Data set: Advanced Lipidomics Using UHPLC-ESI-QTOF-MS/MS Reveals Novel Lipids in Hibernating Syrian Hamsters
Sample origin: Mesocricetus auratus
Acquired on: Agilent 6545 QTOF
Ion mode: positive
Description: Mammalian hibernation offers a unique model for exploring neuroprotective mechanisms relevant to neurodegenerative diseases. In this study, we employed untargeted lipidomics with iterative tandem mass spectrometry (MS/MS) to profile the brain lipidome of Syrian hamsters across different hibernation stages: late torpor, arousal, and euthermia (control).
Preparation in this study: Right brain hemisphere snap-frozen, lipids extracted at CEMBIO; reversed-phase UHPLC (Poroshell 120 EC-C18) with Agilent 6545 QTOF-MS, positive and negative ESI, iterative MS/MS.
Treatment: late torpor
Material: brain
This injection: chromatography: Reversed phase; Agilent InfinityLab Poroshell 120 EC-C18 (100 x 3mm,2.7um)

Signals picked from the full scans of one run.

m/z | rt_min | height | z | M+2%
295.011 | 15.77 | 2.4e3 | - | -
644.995 | 15.77 | 1.2e3 | - | -
1051.922 | 15.77 | 6.3e2 | - | -
101.060 | 15.77 | 6.1e2 | - | -
430.292 | 15.77 | 5.6e2 | - | -
1021.000 | 15.77 | 5.2e2 | - | -
458.326 | 15.77 | 4.6e2 | - | -
150.127 | 15.77 | 4.5e2 | - | -
453.345 | 15.79 | 4.8e2 | - | -
399.234 | 15.79 | 4.4e2 | - | -
152.144 | 15.80 | 1.9e3 | - | -
138.091 | 15.80 | 5.6e2 | - | -
528.411 | 15.80 | 5.6e2 | - | -
439.147 | 15.80 | 4.9e2 | - | -
774.980 | 15.80 | 4.7e2 | - | -
117.147 | 15.82 | 8.2e2 | - | -
444.308 | 15.82 | 6.6e2 | - | -
697.652 | 15.82 | 4.7e2 | - | -
506.959 | 15.82 | 4.6e2 | - | -
464.320 | 15.82 | 4.5e2 | - | -
333.334 | 15.84 | 1.4e3 | - | -
118.123 | 15.84 | 1.2e3 | - | -
419.275 | 15.84 | 8.6e2 | - | -
415.273 | 15.84 | 7.1e2 | - | -
187.031 | 15.84 | 5.9e2 | - | -
699.594 | 15.84 | 5.1e2 | - | -
484.384 | 15.85 | 6.0e2 | - | -
200.988 | 15.85 | 5.9e2 | - | -
213.197 | 15.85 | 4.9e2 | - | -
850.988 | 15.85 | 4.8e2 | - | -
269.999 | 15.87 | 7.2e2 | - | -
481.024 | 15.87 | 6.9e2 | - | -
227.214 | 15.87 | 6.3e2 | - | -
181.170 | 15.87 | 6.2e2 | - | -
565.361 | 15.87 | 4.9e2 | - | -
270.315 | 15.87 | 4.8e2 | - | -
436.385 | 15.89 | 6.3e2 | - | -
824.516 | 15.89 | 5.6e2 | - | -
273.184 | 15.89 | 4.7e2 | - | -
744.944 | 15.89 | 4.6e2 | - | -
